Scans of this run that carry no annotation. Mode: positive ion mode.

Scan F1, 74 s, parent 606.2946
productMz = [547.214, 88.114, 546.279, 367.189, 547.260, 503.187, 570.256, 367.223, 545.214, 509.408, 505.218, 104.111, 443.332, 74.105]
I = [100, 40, 34, 31, 28, 24, 17, 16, 13, 12, 12, 11, 8, 5]

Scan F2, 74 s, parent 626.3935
productMz = [568.339, 503.185, 184.073, 626.393, 564.237, 505.195, 505.177]
I = [100, 32, 20, 19, 11, 6, 3]

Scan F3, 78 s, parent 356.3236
productMz = [320.255, 227.126, 339.293, 59.062, 321.279, 88.113, 165.092, 339.253, 121.067, 303.274, 296.193, 151.154, 135.118, 125.100]
I = [100, 76, 68, 47, 29, 29, 20, 20, 17, 13, 9, 6, 5, 5]

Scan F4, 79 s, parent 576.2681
productMz = [576.272, 496.417, 533.227, 435.248, 88.114, 479.396, 531.189, 164.007, 435.288, 479.373, 479.448, 487.214, 413.275, 133.086]
I = [100, 26, 21, 17, 14, 8, 6, 4, 4, 4, 4, 3, 3, 2]

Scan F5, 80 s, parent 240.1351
productMz = [240.134, 127.086, 85.041, 223.123, 195.124, 198.120, 153.100, 180.981, 84.088, 198.084, 149.019, 155.121, 223.155, 156.040]
I = [100, 36, 23, 13, 10, 8, 7, 7, 6, 4, 4, 4, 3, 3]

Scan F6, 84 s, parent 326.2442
productMz = [326.245, 88.114, 309.242, 59.052, 309.222, 265.993, 309.184, 224.144, 273.231, 308.270, 147.116, 267.141, 224.110, 239.147]
I = [100, 81, 31, 14, 14, 13, 10, 10, 9, 8, 8, 8, 7, 7]

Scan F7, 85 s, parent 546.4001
productMz = [546.398, 529.372, 184.072, 403.233, 291.233, 247.208, 133.086, 177.110, 335.256, 529.196, 165.091, 121.065, 89.060, 209.114]
I = [100, 28, 11, 7, 6, 3, 3, 2, 2, 2, 2, 1, 1, 1]

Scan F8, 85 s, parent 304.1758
productMz = [113.062, 287.180, 88.113, 287.145, 69.040, 199.170, 185.119, 173.135, 91.057, 139.075, 241.224, 184.084]
I = [100, 51, 49, 44, 32, 28, 22, 20, 19, 9, 6, 5]

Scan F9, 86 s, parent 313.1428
productMz = [149.022, 91.056, 313.145, 205.087, 296.211, 88.116, 296.195, 222.118, 234.901, 212.126, 295.188, 295.217, 271.169]
I = [100, 75, 68, 35, 9, 9, 8, 7, 6, 5, 4, 4, 4]

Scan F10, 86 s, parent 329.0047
productMz = [98.986, 329.001, 251.003, 174.992, 252.997, 268.276, 176.990, 242.162, 253.015, 133.105, 88.113, 213.130, 294.204, 197.082]
I = [100, 99, 49, 47, 39, 27, 20, 17, 11, 10, 10, 9, 8, 6]

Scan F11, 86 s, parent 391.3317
productMz = [149.023, 391.333, 318.242, 167.033, 279.162, 261.152, 71.089]
I = [100, 59, 19, 13, 8, 4, 4]

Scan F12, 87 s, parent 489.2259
productMz = [489.224, 105.070, 293.105, 392.814, 392.366, 472.342, 383.141, 369.145, 211.069, 227.067, 428.924, 88.115, 147.079]
I = [100, 27, 13, 9, 9, 7, 6, 6, 5, 5, 3, 2, 2]

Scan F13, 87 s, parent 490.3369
productMz = [88.113, 100.114, 455.310, 105.071, 473.331, 407.201, 106.073, 304.149, 100.128, 119.053]
I = [100, 86, 81, 58, 41, 38, 32, 22, 19, 7]

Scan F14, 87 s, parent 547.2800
productMz = [530.373, 547.281, 184.070, 529.379, 59.064, 383.139, 404.246, 133.086, 165.091, 485.189, 336.272, 291.236, 89.063, 134.092]
I = [100, 91, 22, 21, 18, 13, 11, 9, 8, 8, 8, 8, 7, 7]

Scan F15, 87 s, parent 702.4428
productMz = [702.446, 685.421, 211.131, 457.274, 439.271, 557.375, 457.292, 339.177, 221.088, 421.252, 229.144, 667.380, 667.427, 129.053]
I = [100, 43, 9, 8, 8, 7, 6, 4, 4, 4, 4, 3, 3, 3]

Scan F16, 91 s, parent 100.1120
productMz = [55.057, 100.114, 83.087, 53.041]
I = [100, 81, 74, 4]

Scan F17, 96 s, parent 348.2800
productMz = [331.003, 98.985, 252.999, 254.992, 331.241, 113.055, 176.990, 100.117, 113.073, 313.236, 313.278, 294.910, 288.165, 88.116]
I = [100, 44, 30, 25, 22, 20, 17, 14, 13, 11, 11, 11, 11, 10]

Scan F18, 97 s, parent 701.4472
productMz = [701.447, 373.211]
I = [100, 64]

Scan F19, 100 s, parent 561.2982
productMz = [561.299, 501.180, 544.398, 59.064, 501.124, 517.105, 459.169, 498.258, 459.118, 404.230, 519.201, 133.084, 456.357, 501.097]
I = [100, 40, 13, 9, 3, 3, 2, 2, 2, 2, 2, 1, 1, 1]

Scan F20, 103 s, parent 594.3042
productMz = [594.307, 478.269, 490.182, 475.193, 535.282, 419.187, 534.283, 162.948, 184.074, 550.156, 431.169, 104.103, 472.178, 431.193]
I = [100, 9, 7, 7, 6, 5, 5, 4, 3, 3, 3, 3, 3, 2]

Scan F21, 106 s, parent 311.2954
productMz = [311.298, 294.203, 251.018, 221.118, 294.177, 269.119, 226.115, 151.151, 293.205, 277.191, 269.162, 145.106, 57.075, 225.181]
I = [100, 53, 31, 22, 17, 16, 15, 14, 13, 12, 12, 12, 11, 11]

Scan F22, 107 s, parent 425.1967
productMz = [425.196, 408.338, 133.088, 343.194, 239.147, 408.325, 89.059, 88.115, 365.195, 351.180, 327.224, 408.254, 172.979, 134.093]
I = [100, 7, 4, 3, 3, 2, 1, 1, 1, 1, 1, 1, 1, 1]

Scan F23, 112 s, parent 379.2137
productMz = [319.193, 214.953, 258.967, 258.942, 280.109]
I = [100, 16, 4, 4, 3]

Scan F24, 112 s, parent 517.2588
productMz = [517.255, 119.084, 456.932, 458.294, 133.064, 397.148, 457.107, 457.186, 435.170, 420.385, 397.195, 374.947, 334.293, 59.063]
I = [100, 35, 16, 16, 10, 8, 5, 5, 5, 5, 3, 3, 3, 3]

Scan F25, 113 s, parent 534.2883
productMz = [517.256, 534.290, 119.086, 475.274, 263.122, 133.064, 105.070, 517.211]
I = [100, 31, 26, 10, 6, 4, 4, 3]

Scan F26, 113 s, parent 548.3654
productMz = [548.369, 184.072, 492.273, 407.309, 489.228, 433.208, 489.251, 273.170, 530.364, 86.100, 104.109, 162.945, 125.008, 531.280]
I = [100, 31, 7, 6, 6, 5, 4, 4, 4, 3, 3, 3, 2, 2]

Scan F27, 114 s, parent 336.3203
productMz = [319.287, 336.324, 151.096, 89.060, 301.286, 149.021, 88.114, 69.074, 167.073, 275.981, 253.169, 71.086, 111.082, 273.224]
I = [100, 65, 25, 11, 7, 7, 5, 5, 4, 4, 4, 3, 3, 3]

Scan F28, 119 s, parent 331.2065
productMz = [314.147, 316.177, 98.986, 331.209, 150.029, 238.137, 91.057, 149.023, 92.059, 176.988, 253.002, 206.095, 255.000, 174.996]
I = [100, 87, 73, 64, 62, 57, 50, 49, 49, 47, 40, 36, 23, 18]

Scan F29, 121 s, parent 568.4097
productMz = [510.354, 568.407, 184.073, 492.343]
I = [100, 16, 13, 7]

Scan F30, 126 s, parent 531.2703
productMz = [531.276, 119.085, 133.065, 397.203, 411.177, 307.117, 235.148, 263.125, 277.214, 402.780, 458.301, 275.154, 471.145, 295.192]
I = [100, 24, 5, 4, 4, 2, 2, 2, 1, 1, 1, 1, 1, 1]

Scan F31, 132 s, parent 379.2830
productMz = [379.281, 361.220, 280.097, 319.208, 297.202, 319.158, 296.157, 100.112, 337.178, 287.249, 119.083, 101.110, 279.216, 256.960]
I = [100, 14, 6, 6, 5, 5, 4, 3, 3, 2, 2, 2, 2, 2]

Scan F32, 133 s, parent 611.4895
productMz = [295.195, 551.435, 355.215, 313.204]
I = [100, 89, 5, 4]

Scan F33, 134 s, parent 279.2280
productMz = [149.023, 98.976, 159.032, 201.045, 158.995, 219.053, 279.226, 219.090, 205.082, 173.053, 121.030, 219.017, 177.040, 171.034]
I = [100, 98, 65, 61, 52, 22, 18, 14, 11, 7, 5, 5, 4, 3]

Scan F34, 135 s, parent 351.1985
productMz = [310.170, 250.148, 308.144, 274.979, 155.080, 308.163, 267.142, 149.040, 127.093, 210.117, 151.098, 334.310, 263.204, 89.063]
I = [100, 19, 10, 10, 9, 8, 7, 7, 7, 6, 5, 5, 5, 4]

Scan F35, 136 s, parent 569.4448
productMz = [468.140, 468.168, 395.236, 434.066, 184.074, 301.213, 509.158, 211.137, 449.260, 59.062, 486.204, 124.999]
I = [100, 65, 49, 34, 33, 28, 25, 24, 23, 19, 12, 6]

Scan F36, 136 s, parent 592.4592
productMz = [551.436, 295.194, 551.467, 547.174, 341.301, 396.394, 395.399]
I = [100, 83, 6, 6, 4, 3, 3]

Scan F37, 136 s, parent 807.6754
productMz = [295.192, 413.266, 747.386, 551.430, 551.454, 747.418, 551.403, 627.364, 395.394, 747.508, 184.073, 491.257]
I = [100, 57, 56, 46, 44, 26, 20, 16, 12, 11, 10, 9]

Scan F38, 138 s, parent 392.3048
productMz = [149.023, 150.027, 310.169, 167.034, 271.941, 351.195, 280.163, 309.161, 308.153, 168.037, 88.114, 113.132, 71.086, 350.990]
I = [100, 47, 33, 15, 12, 10, 8, 7, 7, 6, 5, 3, 3, 3]

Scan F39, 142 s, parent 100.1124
productMz = [55.058, 100.115, 83.088, 53.043]
I = [100, 89, 78, 4]

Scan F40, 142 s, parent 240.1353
productMz = [240.134, 127.086, 85.040, 223.154, 198.092, 195.124, 153.096, 180.984, 223.115, 181.090, 73.030, 129.097, 89.053, 149.022]
I = [100, 68, 35, 18, 14, 14, 7, 7, 7, 6, 5, 5, 4, 4]

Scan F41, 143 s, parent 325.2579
productMz = [88.114, 208.172, 258.232, 308.255, 224.102, 290.255, 223.109, 127.083, 238.160, 308.193, 100.117, 283.158, 180.178, 265.025]
I = [100, 67, 46, 44, 40, 39, 32, 28, 22, 21, 19, 16, 16, 16]

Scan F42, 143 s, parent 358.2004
productMz = [341.090, 358.203, 256.963, 152.061, 88.115, 228.101, 340.012]
I = [100, 33, 31, 4, 4, 3, 3]

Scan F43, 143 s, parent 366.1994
productMz = [279.095, 88.113, 201.044, 349.290, 325.212, 306.224, 349.315, 282.185, 133.084, 223.104]
I = [100, 35, 11, 8, 5, 5, 4, 4, 3, 3]

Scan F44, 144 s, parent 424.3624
productMz = [424.368, 239.147, 407.346, 407.322, 389.265, 323.226, 407.262, 89.061, 133.088, 325.290, 149.025, 382.240, 337.214, 323.312]
I = [100, 61, 23, 18, 10, 10, 8, 7, 7, 6, 5, 4, 3, 3]

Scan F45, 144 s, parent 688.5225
productMz = [688.513, 653.463, 397.224, 415.236, 483.372, 671.482, 227.130, 671.435, 397.203, 628.344, 503.290, 503.307, 133.084, 573.174]
I = [100, 34, 14, 13, 13, 11, 10, 6, 5, 4, 3, 3, 3, 3]

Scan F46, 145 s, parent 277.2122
productMz = [157.018, 277.211, 217.067, 217.037, 98.973, 157.033, 159.031, 158.005, 158.991, 59.065, 235.191, 218.100, 235.171, 217.182]
I = [100, 80, 52, 43, 40, 37, 22, 17, 16, 12, 11, 11, 8, 8]

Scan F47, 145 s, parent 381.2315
productMz = [321.210, 381.232]
I = [100, 15]

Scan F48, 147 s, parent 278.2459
productMz = [278.245, 158.012, 98.976, 261.235, 218.071, 218.037, 261.253, 159.194, 243.126, 88.114, 89.066, 237.125, 218.059, 107.090]
I = [100, 59, 51, 13, 12, 9, 7, 5, 4, 4, 3, 3, 3, 2]

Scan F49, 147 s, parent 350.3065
productMz = [350.305, 88.113, 332.999, 159.016, 308.178, 333.294, 196.153, 227.206, 151.097, 196.097, 176.991, 98.985, 315.215, 287.889]
I = [100, 47, 35, 31, 24, 20, 19, 16, 15, 11, 11, 11, 10, 9]

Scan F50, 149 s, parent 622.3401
productMz = [622.339, 562.316, 506.291, 184.070, 459.218, 447.228, 104.109, 481.366, 561.214, 503.244, 530.228, 578.200, 563.267, 447.219]
I = [100, 12, 9, 5, 3, 3, 3, 2, 2, 2, 1, 1, 1, 1]

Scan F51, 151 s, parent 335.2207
productMz = [149.023, 335.218, 256.962, 252.121, 205.085, 223.097, 318.272, 88.112, 59.063, 214.956, 274.941, 189.914, 234.122, 205.097]
I = [100, 66, 46, 16, 11, 8, 8, 7, 5, 5, 5, 5, 4, 4]

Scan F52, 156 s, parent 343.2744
productMz = [59.063, 284.267, 343.276, 283.265, 163.080, 256.166, 88.112, 256.192, 239.022, 105.042, 127.090, 123.111, 312.997, 226.113]
I = [100, 89, 65, 29, 18, 14, 11, 9, 8, 8, 6, 6, 5, 4]

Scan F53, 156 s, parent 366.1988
productMz = [279.093, 88.113, 366.201, 223.108, 201.052, 307.197, 349.247, 349.291, 239.149, 279.154, 84.083, 201.042, 283.181, 282.182]
I = [100, 54, 47, 19, 11, 11, 10, 10, 7, 6, 6, 5, 4, 4]

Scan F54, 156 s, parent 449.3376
productMz = [449.337, 59.062, 376.325, 389.236, 102.127, 389.209, 327.007, 279.138]
I = [100, 58, 11, 9, 6, 6, 3, 2]

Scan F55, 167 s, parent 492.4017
productMz = [475.296, 102.128, 363.173, 419.233, 492.404, 307.108, 251.045, 433.273, 432.225, 86.098, 175.111, 163.019, 88.116, 100.111]
I = [100, 82, 67, 56, 47, 24, 22, 13, 8, 7, 6, 6, 5, 5]

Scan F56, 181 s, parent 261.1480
productMz = [98.976, 159.034, 160.033, 200.055, 99.979, 158.999, 140.000, 201.014, 141.040, 220.102, 159.996, 201.072, 141.004, 140.993]
I = [100, 88, 43, 42, 39, 36, 34, 28, 23, 19, 19, 19, 18, 12]

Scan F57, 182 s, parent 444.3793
productMz = [444.379, 59.063, 324.229, 323.227, 100.113, 310.210, 427.304, 315.180, 384.247, 427.378, 309.211, 185.114, 384.268, 383.252]
I = [100, 32, 27, 8, 5, 5, 4, 4, 3, 3, 3, 2, 2, 1]

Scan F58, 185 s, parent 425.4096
productMz = [324.229, 323.222, 326.302, 100.113, 367.279, 343.188, 239.149, 384.250, 365.256, 333.278, 408.328, 342.246, 384.265, 407.378]
I = [100, 32, 15, 10, 9, 8, 8, 8, 7, 6, 5, 5, 4, 4]

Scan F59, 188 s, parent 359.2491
productMz = [342.096, 359.250, 323.227, 342.300, 296.302, 301.081, 166.071, 239.053, 229.095, 91.055, 342.326, 342.190, 342.123]
I = [100, 32, 26, 26, 20, 8, 6, 5, 5, 4, 4, 4, 3]

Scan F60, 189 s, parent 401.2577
productMz = [323.228, 312.303, 311.292, 383.334, 341.234, 341.105, 364.871, 384.280, 383.260, 360.218, 88.110, 59.060, 384.266, 384.311]
I = [100, 28, 18, 17, 14, 13, 11, 9, 7, 7, 7, 7, 6, 6]

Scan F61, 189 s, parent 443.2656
productMz = [323.225, 383.246, 309.209, 341.237]
I = [100, 24, 17, 3]

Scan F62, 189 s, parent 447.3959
productMz = [447.392, 327.218, 374.302, 387.245, 308.256, 123.115, 313.196, 149.024, 309.250, 429.319, 406.231, 323.231, 406.320, 351.311]
I = [100, 18, 17, 5, 4, 4, 3, 2, 1, 1, 1, 1, 1, 1]

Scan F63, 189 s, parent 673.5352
productMz = [329.242, 673.530, 367.282, 613.503, 389.260]
I = [100, 58, 18, 16, 4]

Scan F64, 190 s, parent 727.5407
productMz = [667.516, 607.491, 309.210, 443.267, 323.225, 727.541, 383.248]
I = [100, 17, 15, 15, 12, 7, 5]

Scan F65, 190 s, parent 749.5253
productMz = [689.495, 629.477, 749.518, 465.246, 615.463, 405.231, 391.214, 707.506, 367.276, 647.488]
I = [100, 65, 61, 18, 14, 10, 7, 4, 4, 3]

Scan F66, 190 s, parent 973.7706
productMz = [973.767, 689.496, 913.738, 615.462, 629.474, 931.739, 437.247, 970.651]
I = [100, 77, 35, 16, 9, 4, 3, 3]

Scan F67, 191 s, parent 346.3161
productMz = [328.292, 329.005, 98.984, 254.257, 252.994, 174.993, 250.998, 329.086, 176.990, 253.256, 236.238, 311.192, 328.214, 327.280]
I = [100, 66, 26, 18, 13, 13, 12, 11, 9, 6, 5, 5, 4, 4]

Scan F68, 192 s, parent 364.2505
productMz = [329.295, 323.225, 347.307, 364.250, 255.258, 341.236, 327.293, 328.286, 254.257, 273.275]
I = [100, 94, 61, 15, 15, 6, 4, 4, 4, 3]

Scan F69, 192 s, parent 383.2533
productMz = [323.227, 383.252, 341.240]
I = [100, 21, 3]

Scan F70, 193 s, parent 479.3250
productMz = [479.325, 88.113, 59.064, 89.118, 419.224, 309.212, 323.226, 392.267, 443.273, 383.247, 173.078]
I = [100, 36, 23, 11, 9, 8, 4, 2, 2, 1, 1]

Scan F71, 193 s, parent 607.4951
productMz = [607.499, 323.226, 563.258, 547.226, 547.248]
I = [100, 97, 11, 7, 6]

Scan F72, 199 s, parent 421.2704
productMz = [421.270, 169.026, 112.998, 257.002, 300.977, 326.039, 301.002, 338.962, 198.954, 253.257, 151.010, 240.987]
I = [100, 85, 21, 11, 9, 6, 5, 4, 4, 4, 3, 3]

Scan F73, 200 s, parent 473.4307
productMz = [413.266, 473.428, 88.113, 414.263, 415.275, 301.145]
I = [100, 72, 67, 6, 5, 4]

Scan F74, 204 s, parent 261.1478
productMz = [98.976, 140.000, 159.033, 160.039, 141.038, 160.003, 99.979, 141.005, 201.069, 177.085, 159.992, 159.003, 201.010, 158.993]
I = [100, 57, 49, 41, 41, 40, 39, 31, 19, 18, 17, 13, 10, 8]

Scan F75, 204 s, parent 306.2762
productMz = [306.277, 88.113, 113.060, 271.168, 219.171, 289.263, 183.962, 246.110, 289.160, 193.082, 177.082, 264.133, 264.171, 97.065]
I = [100, 14, 6, 5, 5, 3, 3, 3, 2, 2, 2, 2, 2, 2]

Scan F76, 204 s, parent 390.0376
productMz = [373.318, 355.062, 88.113, 348.982, 329.969, 244.905, 355.247, 329.894, 101.059, 269.862]
I = [100, 75, 40, 25, 24, 21, 17, 16, 9, 7]

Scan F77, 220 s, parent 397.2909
productMz = [397.291, 285.168, 155.030, 173.042, 337.242, 323.228, 336.911, 337.201, 276.935, 137.153, 293.009, 336.998, 323.213, 355.196]
I = [100, 12, 11, 10, 3, 2, 2, 2, 1, 1, 1, 1, 1, 1]

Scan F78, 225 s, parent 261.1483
productMz = [98.977, 158.996, 201.063, 160.035, 140.001, 159.033, 99.979, 141.005, 159.998, 141.042, 200.063, 139.008, 88.116, 220.059]
I = [100, 30, 28, 28, 27, 26, 25, 18, 18, 13, 12, 10, 8, 7]

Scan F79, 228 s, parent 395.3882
productMz = [395.393, 151.027, 152.033, 378.337, 274.937, 335.002, 150.024, 378.262, 109.104, 312.156, 308.228, 150.041, 252.177, 195.129]
I = [100, 17, 15, 13, 9, 8, 7, 7, 6, 6, 6, 6, 5, 5]

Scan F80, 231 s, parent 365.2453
productMz = [365.241, 264.142, 323.209, 185.043, 217.024, 330.261, 88.112, 200.971, 244.915, 261.024, 199.013, 203.047, 222.085, 175.918]
I = [100, 11, 5, 5, 5, 4, 4, 3, 3, 3, 3, 3, 3, 3]

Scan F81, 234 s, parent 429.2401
productMz = [429.242, 383.334, 89.119, 88.115, 295.200, 102.129, 383.321, 368.963, 271.154]
I = [100, 3, 3, 2, 1, 1, 1, 1, 1]

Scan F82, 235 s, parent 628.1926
productMz = [371.098, 355.071, 628.189, 223.065, 341.017, 266.999, 445.121, 281.049, 429.091, 611.172, 207.034, 297.083, 238.175, 593.165]
I = [100, 98, 88, 27, 25, 22, 20, 19, 17, 14, 10, 9, 4, 3]

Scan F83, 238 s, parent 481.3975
productMz = [481.399, 88.113, 89.116, 256.999, 394.239, 440.328, 239.151, 413.252, 90.119, 90.122, 361.050]
I = [100, 41, 22, 5, 5, 4, 4, 4, 3, 2, 1]

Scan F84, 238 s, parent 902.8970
productMz = [885.364, 886.367, 767.287, 807.319, 768.289, 689.240, 902.893, 808.321, 649.210]
I = [100, 76, 9, 7, 4, 4, 4, 4, 3]

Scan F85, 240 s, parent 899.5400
productMz = [891.371, 892.369, 714.507, 427.283]
I = [100, 17, 7, 5]

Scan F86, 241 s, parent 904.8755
productMz = [887.371, 885.365, 888.375, 904.869, 886.371, 769.294, 809.323, 889.377]
I = [100, 34, 21, 12, 9, 8, 6, 3]

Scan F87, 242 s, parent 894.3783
productMz = [885.365, 886.368, 894.389, 767.285, 808.314, 807.317, 876.538, 689.240, 690.240]
I = [100, 91, 16, 8, 6, 6, 5, 4, 3]

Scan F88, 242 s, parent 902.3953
productMz = [885.362, 767.284, 807.316, 902.389, 887.320, 887.535, 887.084, 689.238, 649.207, 887.760, 886.611, 888.013, 882.541, 729.270]
I = [100, 17, 14, 14, 10, 10, 9, 8, 7, 7, 6, 4, 4, 3]

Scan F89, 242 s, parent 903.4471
productMz = [886.366, 885.365, 887.368, 888.768, 768.290, 808.321, 888.327, 767.288, 690.245, 650.214, 807.320, 689.242]
I = [100, 28, 21, 15, 13, 11, 7, 6, 5, 4, 4, 3]

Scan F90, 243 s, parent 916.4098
productMz = [885.368, 886.371, 916.408, 807.318, 767.284, 808.331, 768.296, 902.393, 908.359, 907.332, 902.373, 690.255, 650.207]
I = [100, 20, 20, 9, 9, 8, 8, 7, 6, 5, 4, 3, 3]

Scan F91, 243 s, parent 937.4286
productMz = [885.365, 902.393, 937.434, 767.278, 886.367]
I = [100, 22, 10, 4, 3]

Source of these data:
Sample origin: Mus musculus
This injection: health: control; genotype: db/m; enos background: +/+; material: retina
Title: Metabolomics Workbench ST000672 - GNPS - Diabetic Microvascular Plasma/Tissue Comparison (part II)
